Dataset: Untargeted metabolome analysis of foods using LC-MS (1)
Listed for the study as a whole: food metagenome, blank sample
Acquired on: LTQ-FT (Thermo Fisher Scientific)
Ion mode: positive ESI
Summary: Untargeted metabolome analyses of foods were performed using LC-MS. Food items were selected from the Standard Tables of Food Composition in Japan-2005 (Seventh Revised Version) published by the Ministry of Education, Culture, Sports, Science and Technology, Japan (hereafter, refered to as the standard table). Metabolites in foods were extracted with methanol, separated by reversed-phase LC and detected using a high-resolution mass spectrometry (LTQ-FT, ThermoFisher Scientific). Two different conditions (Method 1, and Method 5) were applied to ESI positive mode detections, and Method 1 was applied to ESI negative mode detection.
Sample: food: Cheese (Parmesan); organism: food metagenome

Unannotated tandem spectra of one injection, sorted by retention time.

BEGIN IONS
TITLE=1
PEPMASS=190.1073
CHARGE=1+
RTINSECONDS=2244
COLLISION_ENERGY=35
143.9648 36
171.8909 100
END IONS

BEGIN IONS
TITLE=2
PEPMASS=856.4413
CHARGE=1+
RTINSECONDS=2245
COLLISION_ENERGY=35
496.3113 5
610.3627 10
643.3694 100
692.3755 5
709.4522 17
END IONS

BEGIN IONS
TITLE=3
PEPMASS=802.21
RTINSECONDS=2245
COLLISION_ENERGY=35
738.3700 71
771.3683 65
773.6496 53
777.7248 52
779.1292 58
781.1679 87
783.8691 100
790.1774 85
792.3453 52
END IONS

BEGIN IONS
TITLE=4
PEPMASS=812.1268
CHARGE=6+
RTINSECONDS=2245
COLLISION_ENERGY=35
783.2628 13
785.4332 21
788.3718 31
791.3271 24
834.6977 15
886.0023 14
900.0809 14
903.5432 22
920.1896 16
923.3932 31
929.1159 29
945.7328 36
949.3743 100
960.0898 12
966.1450 11
1929.0198 13
1932.0077 29
1975.5833 17
END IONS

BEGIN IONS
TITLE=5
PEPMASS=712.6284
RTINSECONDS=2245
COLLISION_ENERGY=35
523.0824 38
574.6555 34
583.6839 39
612.1043 38
680.7812 36
683.8450 49
692.2965 29
692.9490 28
695.1635 43
696.3363 36
699.2061 36
701.9758 100
704.2943 36
END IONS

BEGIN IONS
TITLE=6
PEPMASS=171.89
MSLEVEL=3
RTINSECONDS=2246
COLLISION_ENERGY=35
144.0050 100
END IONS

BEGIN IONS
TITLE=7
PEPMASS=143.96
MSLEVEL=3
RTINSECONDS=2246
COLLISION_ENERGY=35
71.9847 100
END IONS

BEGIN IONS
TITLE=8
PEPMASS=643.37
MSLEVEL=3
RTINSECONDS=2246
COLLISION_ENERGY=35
284.0717 19
337.1199 6
365.1205 11
369.1788 11
397.2491 52
450.3512 6
468.2870 19
478.3813 20
496.2886 100
625.3390 10
END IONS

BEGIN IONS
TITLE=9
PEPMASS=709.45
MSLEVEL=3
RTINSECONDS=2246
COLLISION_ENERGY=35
284.1336 5
397.2065 8
450.3857 6
478.3062 5
480.3990 8
496.3301 9
538.1855 5
550.4996 5
575.2305 13
592.8018 10
593.4365 19
610.5135 13
647.3289 9
664.4684 5
674.4582 14
681.4553 17
691.5700 15
692.3502 100
END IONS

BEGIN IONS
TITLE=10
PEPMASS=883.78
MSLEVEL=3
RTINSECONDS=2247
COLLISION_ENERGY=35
254.4433 38
606.6831 14
608.1240 17
653.1993 26
689.5046 10
784.5700 15
788.8586 50
793.6096 18
808.8222 39
831.0984 75
835.2044 86
841.9846 31
848.1755 48
850.1125 60
861.2834 44
863.0746 100
864.4811 11
866.0142 46
END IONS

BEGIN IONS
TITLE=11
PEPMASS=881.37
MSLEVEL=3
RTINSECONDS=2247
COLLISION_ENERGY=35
283.5335 10
364.3646 27
566.7381 9
604.5539 11
656.9859 19
672.4501 30
690.1584 47
751.8588 41
756.9146 49
770.1887 14
792.8503 51
826.6120 58
834.4909 19
835.9075 29
852.4935 31
853.2709 31
857.9274 88
862.5771 100
END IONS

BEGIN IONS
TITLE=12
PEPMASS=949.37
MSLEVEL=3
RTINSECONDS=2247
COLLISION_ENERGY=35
630.3088 64
685.2115 42
725.1596 29
855.6492 50
859.9443 68
867.7549 36
871.9254 28
888.6072 100
891.0753 95
894.1810 41
895.6485 71
903.5294 46
913.4243 41
921.9854 89
924.5240 42
925.9138 28
928.8758 89
937.1064 59
END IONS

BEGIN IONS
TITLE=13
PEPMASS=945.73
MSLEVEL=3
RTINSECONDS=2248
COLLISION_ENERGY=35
429.4725 40
507.5604 36
630.4869 33
757.4639 20
766.9813 38
770.2694 79
831.4902 27
886.6359 53
894.3951 51
915.0925 100
END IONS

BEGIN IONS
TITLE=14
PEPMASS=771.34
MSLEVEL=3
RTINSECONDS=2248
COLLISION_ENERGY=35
407.0188 8
459.6879 22
514.4001 36
548.6342 10
573.0538 21
655.9576 36
671.9482 25
689.6221 100
696.0563 11
712.1713 19
730.1990 54
732.7071 57
755.6038 46
759.1349 6
END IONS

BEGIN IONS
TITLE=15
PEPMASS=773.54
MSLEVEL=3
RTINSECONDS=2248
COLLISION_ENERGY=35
226.1194 8
459.7274 12
582.2825 7
599.3992 9
637.4481 22
696.6712 37
702.4232 13
723.5192 42
725.6972 23
726.4539 6
727.6100 46
742.3676 58
744.4612 53
747.1185 100
755.2371 10
757.1595 14
761.2337 11
END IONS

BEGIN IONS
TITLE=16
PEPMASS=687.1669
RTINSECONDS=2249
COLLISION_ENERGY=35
522.1393 50
663.4482 72
664.8434 59
667.6307 100
668.8161 92
673.4788 66
END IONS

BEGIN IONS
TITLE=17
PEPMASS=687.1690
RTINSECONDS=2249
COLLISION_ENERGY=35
517.1141 69
523.1463 74
526.3034 61
662.0486 62
665.0433 100
665.7296 61
668.0365 65
669.8613 71
673.2736 73
END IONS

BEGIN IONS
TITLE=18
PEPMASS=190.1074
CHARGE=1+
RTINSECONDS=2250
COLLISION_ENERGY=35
144.0059 36
171.9023 100
END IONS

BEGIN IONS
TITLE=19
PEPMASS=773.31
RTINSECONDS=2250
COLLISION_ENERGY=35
699.0402 100
728.7996 45
732.8527 42
739.0969 49
746.2511 49
755.2393 55
762.3931 45
763.0904 71
END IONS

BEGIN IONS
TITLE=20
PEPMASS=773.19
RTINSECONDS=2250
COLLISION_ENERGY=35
699.0541 40
701.9260 49
732.5407 58
738.7337 100
746.7205 45
753.1815 79
757.5154 79
END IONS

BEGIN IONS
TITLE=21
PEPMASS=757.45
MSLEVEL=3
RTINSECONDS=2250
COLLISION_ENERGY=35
325.2702 10
442.8904 7
564.1140 16
591.5085 16
645.5421 15
693.7783 13
702.6931 14
709.9874 38
710.7504 55
711.5491 24
714.4119 31
736.2757 77
738.2097 50
739.5187 5
743.4492 28
745.1284 100
745.7340 17
END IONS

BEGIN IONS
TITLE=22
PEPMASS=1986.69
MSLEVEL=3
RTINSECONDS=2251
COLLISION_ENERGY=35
1887.8645 100
1927.0603 91
1928.7720 46
1931.3606 40
1936.8997 54
1939.4934 60
1943.8757 46
1949.5308 35
1950.8201 31
1952.7273 22
1956.7856 61
1961.6155 46
1968.9417 68
1971.2263 22
1975.3369 41
1978.4487 34
1980.0938 37
1980.9863 46
END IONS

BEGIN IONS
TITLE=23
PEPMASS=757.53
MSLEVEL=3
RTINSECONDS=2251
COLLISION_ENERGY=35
230.1281 6
248.3575 8
372.2634 20
460.5553 14
584.4874 18
604.8922 27
626.4559 8
636.3980 28
653.4605 14
673.1591 20
696.1592 32
696.7892 10
720.2798 18
723.4924 46
732.3584 17
737.2136 32
744.8738 100
747.4282 13
END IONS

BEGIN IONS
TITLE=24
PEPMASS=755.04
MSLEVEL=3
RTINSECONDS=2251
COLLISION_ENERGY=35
377.3424 27
523.2427 38
551.4551 14
568.9437 47
571.9908 50
612.0203 16
658.9357 12
677.7835 100
681.0776 53
708.9520 28
717.4937 7
719.5823 22
720.5728 62
728.6238 12
734.0692 20
738.6314 25
740.7001 10
743.7576 71
END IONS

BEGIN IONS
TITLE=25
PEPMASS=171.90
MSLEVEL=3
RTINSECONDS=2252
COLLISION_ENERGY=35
143.9652 100
END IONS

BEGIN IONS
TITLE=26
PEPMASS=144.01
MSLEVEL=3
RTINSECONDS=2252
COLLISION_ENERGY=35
71.9985 100
END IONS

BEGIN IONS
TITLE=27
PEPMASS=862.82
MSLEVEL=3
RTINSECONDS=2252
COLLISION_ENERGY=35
283.9630 19
428.5154 38
711.0010 24
730.5448 40
736.3657 20
752.0074 30
776.1629 82
795.9180 55
803.2770 74
809.5049 29
813.9221 99
838.6933 65
839.6205 68
840.4839 22
846.1934 100
850.0135 39
851.4910 17
852.6310 78
END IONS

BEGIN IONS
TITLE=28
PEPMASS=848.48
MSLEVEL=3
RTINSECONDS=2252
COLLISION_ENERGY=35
695.6443 17
750.4700 6
784.8383 13
794.1462 17
795.0960 13
811.2626 21
813.1870 6
824.5594 39
827.7684 100
830.6352 58
END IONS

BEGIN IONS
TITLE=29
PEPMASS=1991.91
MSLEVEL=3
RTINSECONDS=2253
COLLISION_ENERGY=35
1784.2393 5
1894.2539 39
1901.2363 6
1912.3718 35
1931.0002 33
1943.0007 9
1952.0596 16
1953.4639 41
1961.2588 16
1964.3103 10
1969.9524 6
1977.1475 100
1980.8054 6
1983.3711 6
1984.0281 7
1986.2937 10
1987.7068 57
1990.0356 6
END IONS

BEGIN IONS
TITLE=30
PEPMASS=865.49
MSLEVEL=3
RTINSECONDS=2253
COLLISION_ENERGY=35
436.5560 32
581.8731 80
689.5706 34
732.9188 65
737.5314 41
766.9277 82
769.1703 100
774.8443 56
806.2310 33
813.4142 41
830.9184 58
832.7164 33
839.6103 67
840.4515 59
842.8781 32
843.9024 49
846.6053 68
851.0922 34
END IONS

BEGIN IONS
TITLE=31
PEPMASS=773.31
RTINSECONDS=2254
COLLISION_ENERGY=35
701.4246 62
728.6656 49
738.7190 68
746.7343 48
757.2816 100
761.1759 48
762.7381 93
END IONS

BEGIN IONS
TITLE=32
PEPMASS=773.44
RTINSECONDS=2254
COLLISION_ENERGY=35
701.6721 41
742.4457 38
746.8640 100
755.3383 42
757.3174 55
762.5690 45
END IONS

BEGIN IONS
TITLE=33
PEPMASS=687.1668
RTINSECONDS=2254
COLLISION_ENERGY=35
522.1818 88
667.6349 68
673.2662 100
675.7531 57
678.1088 93
678.8697 55
END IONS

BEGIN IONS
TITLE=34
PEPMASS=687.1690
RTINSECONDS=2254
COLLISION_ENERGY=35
522.0863 60
523.2769 47
665.0126 44
665.7517 44
667.4651 58
669.4962 52
673.4730 100
677.2247 61
END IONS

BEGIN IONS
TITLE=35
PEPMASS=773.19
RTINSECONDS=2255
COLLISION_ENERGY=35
701.6484 54
742.4374 72
746.0325 47
755.3342 59
757.4796 83
759.7776 70
762.6747 100
END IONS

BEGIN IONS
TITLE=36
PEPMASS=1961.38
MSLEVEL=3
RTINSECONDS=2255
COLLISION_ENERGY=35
1855.6523 8
1856.4089 11
1857.6812 11
1865.1443 9
1882.5796 52
1898.3059 38
1909.8523 17
1913.3423 18
1919.7178 100
1923.1487 14
1930.2402 17
1931.9282 23
1938.2129 42
1943.7290 9
1950.1462 32
1956.0278 16
1958.9128 21
1959.8655 14
END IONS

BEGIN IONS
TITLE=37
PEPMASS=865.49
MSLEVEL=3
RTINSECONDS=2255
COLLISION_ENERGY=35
473.7466 33
534.9016 25
601.5397 32
626.3853 17
729.4152 16
732.3061 20
738.7516 20
803.5005 21
806.5515 16
809.7725 23
818.3896 42
824.2204 13
830.1285 100
832.4450 37
835.6609 29
843.9162 36
852.1247 24
855.7479 28
END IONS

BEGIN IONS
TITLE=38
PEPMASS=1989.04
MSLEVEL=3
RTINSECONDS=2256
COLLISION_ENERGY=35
1787.5225 15
1859.5415 31
1918.9768 19
1923.8140 85
1933.0439 11
1933.8721 11
1936.4832 34
1938.7617 17
1944.0520 9
1944.7717 19
1947.3496 29
1950.0249 20
1953.9248 10
1955.7974 16
1956.8591 15
1969.2378 66
1976.6001 100
1981.1257 70
END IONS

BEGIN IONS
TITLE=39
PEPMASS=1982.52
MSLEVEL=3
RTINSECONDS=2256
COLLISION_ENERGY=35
1825.3467 15
1859.9265 15
1887.2192 17
1896.5479 11
1899.4187 14
1906.6379 27
1909.9680 33
1923.5986 27
1924.9866 15
1949.4333 100
1955.6633 16
1958.5022 33
1959.2246 16
1964.4316 13
1966.8198 51
1972.1763 72
1973.8401 50
1979.2244 54
END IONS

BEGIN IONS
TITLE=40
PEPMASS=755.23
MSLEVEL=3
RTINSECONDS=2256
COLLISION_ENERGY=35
212.2124 10
247.9583 30
394.4486 10
455.8140 5
479.9652 23
520.5306 17
532.2773 29
568.3091 14
637.3913 23
655.5879 42
665.2883 37
689.8154 100
728.6714 46
733.0051 39
737.5804 12
738.1927 87
746.3550 23
END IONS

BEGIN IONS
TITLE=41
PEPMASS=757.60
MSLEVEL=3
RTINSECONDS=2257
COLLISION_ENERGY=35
499.4593 16
500.1476 19
522.8604 32
558.4973 14
601.1129 18
605.0211 53
628.5534 13
629.5430 27
645.6714 17
688.9086 51
703.5327 16
710.8384 41
711.6953 49
717.4007 100
728.8115 23
743.6249 13
744.6430 33
746.0842 53
END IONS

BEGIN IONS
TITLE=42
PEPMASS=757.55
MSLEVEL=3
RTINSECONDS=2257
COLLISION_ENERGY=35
265.5403 17
325.3314 15
327.3406 13
454.6503 20
491.0338 12
528.7874 82
606.8264 63
680.6186 54
695.9430 73
698.6179 39
707.4924 54
712.2463 32
738.2457 76
741.7231 23
742.5571 43
744.6308 100
745.9334 66
END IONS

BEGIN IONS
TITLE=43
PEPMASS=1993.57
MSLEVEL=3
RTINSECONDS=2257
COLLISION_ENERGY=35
1812.8621 22
1844.7568 15
1889.2190 26
1902.5129 17
1927.9099 31
1936.1143 13
1937.2034 13
1938.2290 46
1941.3469 40
1947.5256 62
1953.4539 14
1964.2117 43
1966.0835 18
1972.0742 20
1974.2278 14
1979.4221 42
1983.7505 100
1989.2598 21
END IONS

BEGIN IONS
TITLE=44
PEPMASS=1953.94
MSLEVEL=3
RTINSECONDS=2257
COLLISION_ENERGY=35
1820.5559 28
1855.9021 31
1879.7158 53
1895.2253 91
1898.6594 87
1909.3162 27
1911.1147 31
1916.6777 57
1920.8608 54
1922.1450 47
1929.6340 90
1935.3042 47
1937.6746 100
1938.7625 27
1943.0129 52
1943.8225 32
1944.7065 32
1948.1665 26
END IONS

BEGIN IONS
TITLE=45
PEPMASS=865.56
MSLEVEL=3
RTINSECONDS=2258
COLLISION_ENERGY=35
407.3783 16
506.7447 17
547.6031 16
556.8172 59
611.4105 54
716.6144 25
725.1342 22
739.1628 39
762.3141 47
770.5529 25
785.1357 69
794.1996 20
803.3508 63
817.8126 59
824.0016 56
835.3377 23
848.7910 53
850.8499 100
END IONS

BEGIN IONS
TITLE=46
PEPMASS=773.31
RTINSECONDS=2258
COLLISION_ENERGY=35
728.7669 54
739.9976 55
744.3550 64
746.6213 56
748.0428 60
762.6376 100
END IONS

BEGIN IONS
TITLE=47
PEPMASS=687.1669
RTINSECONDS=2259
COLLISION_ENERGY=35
522.4497 60
665.1526 100
667.3776 58
671.6060 56
675.5737 66
677.1026 56
END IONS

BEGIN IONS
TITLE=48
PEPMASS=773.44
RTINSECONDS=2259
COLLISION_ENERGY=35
701.7536 85
729.0322 84
746.9236 100
END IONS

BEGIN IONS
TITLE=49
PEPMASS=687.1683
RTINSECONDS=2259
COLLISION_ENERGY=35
663.4564 38
664.9693 43
667.4066 100
669.6072 57
678.4787 44
END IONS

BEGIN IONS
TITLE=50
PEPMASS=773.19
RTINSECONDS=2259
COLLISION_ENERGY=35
701.7134 45
732.3758 55
738.6707 36
740.3193 36
747.5911 54
753.2657 47
755.2313 37
757.3952 62
762.6687 100
END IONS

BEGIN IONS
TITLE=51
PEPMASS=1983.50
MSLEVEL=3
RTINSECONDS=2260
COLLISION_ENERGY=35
1869.2498 27
1885.1995 13
1904.3320 67
1905.7542 17
1910.2737 38
1917.5840 45
1927.8376 42
1931.2490 16
1935.4133 12
1950.9216 13
1958.7280 54
1964.5935 100
1965.3076 13
1966.0537 18
1972.7549 34
1974.7068 18
1977.0496 16
1978.7786 14
END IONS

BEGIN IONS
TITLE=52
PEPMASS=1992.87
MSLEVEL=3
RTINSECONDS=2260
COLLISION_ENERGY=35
1885.3831 6
1889.8494 12
1900.1733 17
1916.3022 6
1920.3464 8
1931.0728 9
1952.9431 15
1954.8015 18
1955.8416 14
1965.1375 15
1970.2749 8
1974.7966 14
1975.9792 12
1977.0657 9
1978.5750 12
1980.2439 50
1984.0222 26
1988.5247 100
END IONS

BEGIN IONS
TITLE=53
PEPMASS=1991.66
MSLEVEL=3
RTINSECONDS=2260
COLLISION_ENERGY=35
1873.0249 16
1895.3503 18
1912.1345 34
1918.5671 19
1925.4692 23
1930.2590 25
1934.5945 45
1938.5012 17
1941.5525 100
1944.8350 20
1948.5056 63
1953.1648 47
1959.5837 17
1965.9592 13
1967.5581 30
1974.0212 35
1975.2722 13
1980.3752 23
END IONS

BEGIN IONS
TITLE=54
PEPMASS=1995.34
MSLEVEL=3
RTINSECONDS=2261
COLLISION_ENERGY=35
1816.9016 10
1825.9324 12
1849.4373 8
1892.1450 12
1906.7263 9
1921.1355 19
1932.8726 30
1945.7444 8
1959.3884 12
1961.9451 26
1965.7673 11
1968.3181 21
1969.2996 12
1973.4915 33
1974.9929 16
1976.4119 12
1982.9749 100
1992.2834 28
END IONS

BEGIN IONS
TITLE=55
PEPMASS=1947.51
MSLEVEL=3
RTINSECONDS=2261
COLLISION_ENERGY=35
1795.8479 10
1813.6924 13
1818.1516 6
1827.5710 6
1838.8740 9
1866.4578 6
1892.3772 26
1898.7124 16
1900.8423 14
1913.1843 100
1915.9155 16
1916.6357 6
1920.4583 8
1924.3147 24
1926.4939 5
1934.0784 12
1942.7051 21
1945.0603 47
END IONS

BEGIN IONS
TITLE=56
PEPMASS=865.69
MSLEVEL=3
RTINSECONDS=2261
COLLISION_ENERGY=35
345.2840 15
696.2437 32
702.7922 9
728.9495 12
738.9005 11
762.5625 14
775.0294 32
784.1476 19
820.5674 18
827.9208 45
830.9959 14
831.7394 22
839.3364 91
844.7327 74
846.5732 100
847.5091 23
848.6674 42
854.4211 56
END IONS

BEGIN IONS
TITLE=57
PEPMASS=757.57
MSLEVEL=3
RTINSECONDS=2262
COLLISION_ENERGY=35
205.2696 4
324.3276 8
473.4717 13
600.4612 26
603.5403 14
658.4924 17
668.5995 53
696.5982 10
707.1242 16
711.7619 100
733.4724 5
738.7039 33
END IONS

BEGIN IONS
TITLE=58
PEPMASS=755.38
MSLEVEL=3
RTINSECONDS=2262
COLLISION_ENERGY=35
429.0439 8
455.0966 23
461.8276 10
490.2977 19
547.4807 17
566.2798 6
583.3109 14
603.4200 32
610.0722 8
625.5919 16
656.1512 16
689.9337 9
690.9944 17
694.6132 14
735.4095 13
737.5262 48
742.7756 100
748.6516 9
END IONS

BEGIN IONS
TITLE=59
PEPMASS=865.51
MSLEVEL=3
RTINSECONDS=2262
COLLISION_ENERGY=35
474.5607 19
702.8709 23
717.3779 74
729.3113 41
738.9135 59
746.6414 55
752.6268 16
753.9810 25
794.3009 17
796.2652 19
819.2606 18
826.0440 50
831.6771 21
834.2249 71
843.7488 32
848.0574 100
851.4975 71
857.5940 30
END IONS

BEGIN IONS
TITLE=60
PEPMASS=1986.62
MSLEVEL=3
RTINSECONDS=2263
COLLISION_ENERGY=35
1841.1909 60
1883.5862 38
1923.3240 29
1938.7886 84
1943.6365 30
1955.6414 82
1956.3406 26
1961.3201 87
1962.3833 30
1964.9861 53
1969.4709 28
1971.4807 55
1974.2781 58
1976.5044 55
1978.0056 45
1978.8396 100
1983.3347 42
1984.0393 40
END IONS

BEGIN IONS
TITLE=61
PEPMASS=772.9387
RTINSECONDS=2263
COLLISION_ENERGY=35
701.9667 75
711.5880 37
728.1562 38
746.0917 42
750.8597 65
757.5069 100
763.2864 56
END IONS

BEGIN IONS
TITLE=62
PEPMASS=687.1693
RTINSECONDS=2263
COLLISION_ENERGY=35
610.4746 50
658.8348 62
660.2273 55
663.8666 58
665.2424 100
675.9880 47
END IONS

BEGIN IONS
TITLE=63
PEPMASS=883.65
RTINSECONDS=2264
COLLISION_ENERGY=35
707.2590 20
768.2222 20
796.3820 19
809.8668 23
814.2283 20
821.6400 18
835.3689 51
842.1982 19
843.6624 37
856.8871 24
860.5429 55
861.4936 26
862.2292 31
862.9119 54
864.3848 52
865.3154 100
871.3608 27
872.3823 38
END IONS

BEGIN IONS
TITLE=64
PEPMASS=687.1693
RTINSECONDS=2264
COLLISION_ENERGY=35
523.3026 40
550.2820 44
667.6514 100
669.2491 55
673.4420 49
END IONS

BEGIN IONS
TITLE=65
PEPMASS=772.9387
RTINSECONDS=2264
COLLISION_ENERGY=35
728.7045 99
732.6055 58
738.7145 100
746.2390 74
757.7112 68
762.5856 71
END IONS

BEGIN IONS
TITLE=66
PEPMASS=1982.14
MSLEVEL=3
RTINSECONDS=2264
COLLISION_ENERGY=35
1838.6157 20
1861.1677 13
1876.4231 35
1912.9961 31
1929.6516 100
1939.9004 38
1945.4551 37
1950.7395 17
1954.6653 14
1956.5950 17
1958.6147 21
1963.8186 18
1966.5989 28
1971.0134 48
1972.2402 13
1974.4541 35
1975.3167 13
1978.9260 62
END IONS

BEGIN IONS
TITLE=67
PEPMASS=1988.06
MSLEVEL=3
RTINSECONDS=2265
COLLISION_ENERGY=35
1781.7930 17
1903.2747 18
1912.5527 19
1919.3318 57
1935.0691 100
1943.5725 27
1946.6558 19
1955.4929 43
1963.5129 20
1964.5220 31
1965.5833 23
1966.5940 16
1967.7708 37
1976.7937 16
1977.9084 20
1979.8015 23
1982.2156 74
1983.6140 25
END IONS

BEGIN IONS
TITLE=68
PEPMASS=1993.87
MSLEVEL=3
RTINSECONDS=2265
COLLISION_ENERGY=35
1863.6760 9
1871.3621 10
1890.7971 39
1903.3381 12
1929.1809 27
1934.2837 32
1950.6287 10
1951.8240 18
1953.9355 18
1954.9417 27
1967.4299 42
1975.7166 10
1981.1663 14
1985.8054 36
1986.4241 30
1988.2239 14
1990.5671 100
1991.7366 14
END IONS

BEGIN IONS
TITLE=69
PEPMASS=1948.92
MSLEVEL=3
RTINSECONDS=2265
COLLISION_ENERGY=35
1829.9109 33
1847.2498 22
1886.2344 21
1887.5298 30
1900.7134 30
1908.4412 50
1910.3479 46
1912.8977 53
1913.6204 19
1916.6638 43
1919.2947 20
1923.7366 100
1924.8865 15
1929.0732 24
1936.7600 19
1940.3528 16
1941.6375 27
1946.5269 13
END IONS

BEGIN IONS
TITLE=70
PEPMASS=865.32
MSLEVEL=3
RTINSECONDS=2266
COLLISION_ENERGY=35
546.4872 7
609.4005 5
646.1310 8
712.1066 36
729.2158 11
758.0656 19
781.0357 8
802.9739 17
804.7023 26
812.8960 37
818.7300 54
831.4687 9
840.2405 55
841.0698 51
842.6539 9
844.8017 100
845.9159 48
END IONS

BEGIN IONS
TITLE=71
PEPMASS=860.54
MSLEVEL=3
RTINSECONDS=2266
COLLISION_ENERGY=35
313.6803 20
373.6866 10
391.7106 9
770.0636 100
821.9174 39
END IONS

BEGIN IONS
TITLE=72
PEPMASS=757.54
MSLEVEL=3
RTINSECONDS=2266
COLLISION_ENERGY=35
213.4268 13
219.8689 19
319.3072 18
384.8558 20
436.5266 10
517.4756 17
611.2327 10
616.5145 9
624.9294 19
666.2270 24
681.4249 19
694.4630 13
707.3315 48
711.7653 29
732.5127 47
738.4446 59
739.4136 30
742.5324 100
END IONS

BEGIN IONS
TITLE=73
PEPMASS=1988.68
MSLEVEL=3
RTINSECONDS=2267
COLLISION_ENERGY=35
1844.3450 18
1856.4089 10
1895.5435 9
1917.4280 28
1929.6580 12
1936.5627 24
1940.5212 17
1941.7683 24
1950.1873 53
1951.1614 100
1958.5422 81
1959.7507 13
1960.5776 19
1967.5295 86
1975.5300 44
1983.9653 11
1985.4592 18
1986.6892 30
END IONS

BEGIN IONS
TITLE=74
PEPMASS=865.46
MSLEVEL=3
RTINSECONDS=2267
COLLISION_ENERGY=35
292.2151 4
497.4152 13
555.8755 11
566.2859 11
608.3972 22
672.0480 17
672.7366 14
711.9688 23
775.0605 20
839.7864 42
845.9385 52
848.2895 100
END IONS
